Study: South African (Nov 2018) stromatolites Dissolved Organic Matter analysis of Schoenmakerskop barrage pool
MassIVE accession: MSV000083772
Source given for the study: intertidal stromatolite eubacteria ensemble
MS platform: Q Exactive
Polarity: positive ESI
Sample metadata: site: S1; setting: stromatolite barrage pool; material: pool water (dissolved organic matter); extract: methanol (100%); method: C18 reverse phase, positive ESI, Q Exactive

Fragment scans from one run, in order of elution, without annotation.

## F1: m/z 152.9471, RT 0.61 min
81.0694 2
83.0134 2
84.0116 7
88.9906 8
102.0220 51
107.0007 25
111.0439 8
112.0062 7
120.0324 16
125.0111 4
125.0598 4
130.0167 100
136.0867 4
148.0272 18

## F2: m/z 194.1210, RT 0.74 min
78.9845 1
82.9334 1
96.9952 19
99.0441 1
108.9612 1
115.0057 2
118.9542 1
120.8785 2
122.0192 1
127.0387 1
130.0165 1
135.0441 8
141.9704 3
142.9782 3
147.9571 1
148.0755 1
152.0700 1
156.9583 1
170.9732 5
176.0709 1
176.1101 9
194.1200 100

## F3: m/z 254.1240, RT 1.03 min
81.0336 1
126.0910 1
153.0033 5
159.0290 1
164.0701 1
171.0139 36
194.0814 1
195.0503 4
209.0913 1
230.9926 1
236.0923 1
236.1296 1
237.1221 1
254.1234 100

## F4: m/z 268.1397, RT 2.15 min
81.0337 1
84.0809 1
97.0649 1
116.1433 1
140.1068 1
153.0034 5
164.0709 1
171.0140 39
176.1100 8
180.1013 1
191.0811 1
194.0296 1
195.0507 2
209.0923 1
223.1444 1
224.1184 1
224.1757 1
250.0738 2
250.1068 1
250.1288 14
251.1400 2
268.1388 100

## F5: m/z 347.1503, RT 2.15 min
149.0710 16
150.0790 11
245.0932 3
258.1035 3
259.1104 27
260.1179 9
272.1188 5
273.1261 17
276.1152 6
283.1060 3
284.1192 3
285.1241 6
286.1341 13
287.1024 6
288.1108 4
300.1131 14
301.1167 3
301.1487 4
303.1360 10
303.1752 5
329.1420 100
330.1302 5

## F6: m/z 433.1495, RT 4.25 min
123.0808 9
135.0805 9
213.0909 9
237.1267 9
243.1019 8
253.1222 9
265.1226 8
281.1171 11
295.1324 10
299.1277 9
309.1123 15
309.1481 8
323.1285 10
327.1224 10
341.1383 13
351.1234 8
369.1324 18
387.1448 42
397.1262 15
415.1394 42
415.1876 11
433.1530 100

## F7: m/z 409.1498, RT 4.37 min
173.0963 26
189.0906 28
201.0906 24
211.1116 26
215.1066 25
227.1068 26
229.1225 24
253.1221 28
257.1168 30
271.1309 25
285.1125 37
299.1286 30
303.1237 32
317.1390 26
327.1229 35
345.1338 60
363.1454 45
373.1290 40
391.1330 66
391.1804 46
392.1315 24
409.1447 100

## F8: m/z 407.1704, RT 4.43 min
109.0648 38
123.0804 40
227.1071 37
241.1224 48
253.1217 43
268.0746 40
269.1172 51
273.1126 39
283.1330 47
297.1128 45
297.1489 51
325.1444 61
343.1180 54
343.1548 76
345.2157 38
361.1262 51
361.1703 41
371.1048 38
371.1498 69
375.1584 41
389.1166 100
389.1696 94

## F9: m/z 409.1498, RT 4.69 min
173.0963 36
189.0908 36
215.1065 35
243.1016 34
253.1226 34
257.1174 39
271.1328 33
285.1125 43
299.1284 55
303.1233 42
317.1391 33
327.1229 55
327.1592 36
331.1188 38
345.1335 75
345.1708 36
363.1429 58
373.1232 47
373.1695 47
391.1341 100
391.1788 61
392.1298 33

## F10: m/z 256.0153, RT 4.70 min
131.0728 6
139.0308 8
166.0417 9
167.0268 3
167.0494 11
184.0522 6
238.0992 100
256.0149 11

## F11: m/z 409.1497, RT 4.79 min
109.0648 34
173.0963 35
187.1117 31
211.1119 36
215.1062 34
229.1218 30
241.1228 44
243.1011 36
257.1176 47
285.1129 35
299.1279 49
303.1231 41
317.1378 36
327.1270 39
327.1595 35
345.1340 72
345.1697 38
363.1444 59
373.1247 58
373.1684 41
391.1319 100
391.1865 66

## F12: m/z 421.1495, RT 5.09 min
109.0649 28
123.0806 30
173.0957 32
225.1278 31
227.1064 30
253.1224 34
255.1015 29
269.1174 33
283.1326 33
311.1280 39
313.1799 65
329.1393 35
339.1222 32
339.1592 40
357.1335 63
357.1711 49
375.1411 76
385.1207 37
385.1680 44
403.1389 81
403.1871 60
421.1464 100

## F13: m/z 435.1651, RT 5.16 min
109.0648 43
135.0802 34
163.0754 35
173.0961 34
187.1116 33
227.1070 31
269.1176 35
272.1282 58
283.1333 43
290.1389 53
311.1277 49
325.1440 43
329.1386 35
343.1545 33
353.1380 42
371.1493 74
389.1606 65
399.1396 49
399.1914 33
417.1510 100
417.2000 36
418.1486 37

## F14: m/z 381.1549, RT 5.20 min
123.0803 33
173.0962 38
187.1118 38
189.0907 35
201.1271 35
215.1054 33
229.1221 58
243.1384 42
257.1172 48
271.1326 47
275.1279 47
289.1434 47
299.1278 53
303.1228 32
317.1383 83
317.1751 32
335.1487 64
345.1328 57
345.1701 41
363.1440 100
363.1818 49
364.1398 48

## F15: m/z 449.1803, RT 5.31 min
121.0648 26
123.0806 24
159.0809 24
173.0953 23
175.0753 23
189.0902 22
203.1064 22
279.1385 22
297.1483 22
311.1277 22
321.1490 22
325.1435 33
339.1598 29
343.1547 26
357.1709 25
367.1536 39
385.1661 43
403.1814 34
413.1582 40
431.1250 24
431.1727 56
449.1774 100

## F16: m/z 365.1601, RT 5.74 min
107.0855 17
119.0855 20
135.0803 17
171.1167 19
189.0911 17
213.1266 17
227.1067 16
235.0954 17
241.1220 27
255.1379 22
259.1328 25
273.1486 22
283.1330 25
287.1277 23
301.1437 47
305.1386 18
319.1543 38
329.1385 31
329.1752 24
347.1483 60
347.1873 20
365.1561 100

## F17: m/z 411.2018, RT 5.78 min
99.0441 52
109.0648 58
123.0806 42
125.0598 67
135.0805 60
137.0962 48
139.0752 58
165.0910 99
175.1116 62
189.1273 57
193.0859 45
205.1221 48
215.1068 43
231.1375 48
287.1642 59
329.1751 64
357.1693 45
375.1825 100
376.1408 63
393.1460 55
393.1915 42
394.1480 50

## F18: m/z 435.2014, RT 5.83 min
107.0856 36
109.0649 49
119.0858 39
123.0805 44
135.0805 42
161.0962 38
177.0907 37
189.0913 37
215.1069 36
283.1331 38
311.1279 45
311.1643 41
325.1435 39
329.1384 41
343.1550 38
353.1745 55
371.1483 59
371.1861 65
389.1543 57
399.1858 54
417.1426 84
417.1998 100

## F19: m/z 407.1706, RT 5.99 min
119.0855 29
171.1492 32
173.0959 27
177.0909 27
197.1315 27
241.1223 28
255.1382 31
269.1183 28
283.1328 40
297.1489 31
301.1434 32
315.1595 28
322.2125 29
325.1437 35
329.1387 35
343.1542 68
361.1652 60
371.1459 49
371.1905 30
389.1589 100
389.1984 33
390.1562 30

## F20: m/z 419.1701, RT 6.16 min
95.0857 37
107.0855 36
109.0647 41
119.0854 37
133.1009 38
161.0962 38
225.1280 37
267.1378 45
295.1329 43
309.1485 37
313.1435 39
327.1597 38
337.1474 36
337.1769 40
355.1542 63
355.1935 43
373.1610 63
373.2093 38
383.1418 37
383.1888 51
401.1526 100
401.1982 61

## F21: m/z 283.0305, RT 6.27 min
93.0700 49
95.0854 45
107.0854 52
119.0856 43
121.1010 48
131.0853 44
133.1013 55
145.1011 75
149.0958 42
159.1169 55
163.1119 42
173.1324 47
177.0913 57
177.1279 44
191.1064 51
205.1217 81
219.1380 100
247.1326 75
255.1709 72
265.1449 90
266.1024 47
268.9786 72

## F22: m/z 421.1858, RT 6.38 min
107.0854 24
109.0648 28
123.0803 33
133.1011 24
135.0804 24
151.0751 24
157.1010 25
161.0962 26
163.0757 24
173.0961 29
269.1537 26
297.1485 33
339.1589 33
357.1692 53
357.2065 24
375.1812 35
385.1616 46
386.1645 26
391.2129 26
403.1744 77
404.1754 32
421.1820 100

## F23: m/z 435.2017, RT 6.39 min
107.0854 33
109.0648 31
119.0854 31
123.0804 43
135.0803 38
161.0960 32
177.0912 31
189.0908 37
241.1228 33
311.1641 32
325.1798 32
353.1748 40
357.1698 31
371.1882 49
389.1532 40
389.2018 40
399.1797 57
400.1850 42
417.1492 44
417.1971 89
418.1943 38
435.2056 100

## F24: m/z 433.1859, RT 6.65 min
107.0854 23
109.0647 25
119.0854 22
123.0804 29
135.0803 29
145.1013 24
149.0963 25
161.0960 22
173.0958 25
175.1117 22
177.0910 21
309.1483 30
341.1749 22
369.1675 36
369.2108 21
387.1811 34
397.1579 24
397.2076 29
398.1640 25
415.1693 66
415.2175 23
433.1806 100

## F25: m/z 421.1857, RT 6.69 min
107.0854 38
109.0648 37
121.1012 35
123.0804 43
135.0805 37
161.0960 38
171.1166 35
181.0494 90
187.1114 34
297.1481 51
311.1637 38
315.1590 38
329.1747 37
339.1589 42
343.1544 39
357.1687 63
375.1805 53
385.1606 51
385.2015 33
386.1643 41
403.1729 100
404.1719 39

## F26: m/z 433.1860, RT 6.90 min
95.0856 38
107.0855 42
109.0646 47
119.0855 49
123.0802 59
135.0803 45
147.1169 39
149.0959 38
161.0959 44
173.0956 36
177.0910 42
309.1481 40
327.1589 40
341.1750 39
355.1525 43
369.1659 62
369.2106 47
387.1804 68
397.1545 39
397.2052 65
415.1660 100
415.2240 67

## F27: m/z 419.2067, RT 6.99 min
93.0700 25
109.0648 30
119.0858 26
121.1011 27
123.0805 30
133.1009 25
135.0803 26
161.0961 29
173.0959 24
241.1223 26
267.1385 25
295.1691 27
327.1582 25
341.1749 27
355.1530 28
355.1907 44
373.1612 26
373.2028 33
383.1853 41
401.1575 40
401.2000 72
419.2115 100

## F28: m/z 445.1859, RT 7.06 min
83.0493 8
95.0855 7
107.0853 9
109.0648 7
119.0705 11
119.0854 9
123.0802 7
135.0802 8
137.0807 12
149.0963 7
157.1011 8
161.0958 7
171.1166 7
173.0959 7
175.1117 8
225.1101 7
381.1643 7
381.2094 11
409.2035 9
427.1649 13
427.2123 12
445.1824 100

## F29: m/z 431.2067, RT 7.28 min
95.0856 20
105.0699 18
107.0855 23
109.0650 22
119.0856 24
121.1013 22
123.0804 22
135.0805 23
145.1011 20
157.1013 22
159.1170 23
173.0963 20
175.1113 19
187.1113 18
203.1064 19
307.1693 19
353.1756 18
367.1904 33
385.2039 32
395.1826 26
413.1960 50
431.2107 100

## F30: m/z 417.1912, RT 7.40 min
95.0854 18
107.0856 18
109.0648 18
109.1012 15
133.1012 18
135.0802 18
145.1011 18
147.0804 16
159.1169 15
187.1115 17
191.1064 16
311.1622 17
325.1773 16
339.1564 17
353.1725 27
357.1676 17
371.1829 28
381.1633 17
381.2097 26
399.1752 46
399.2166 28
417.1877 100
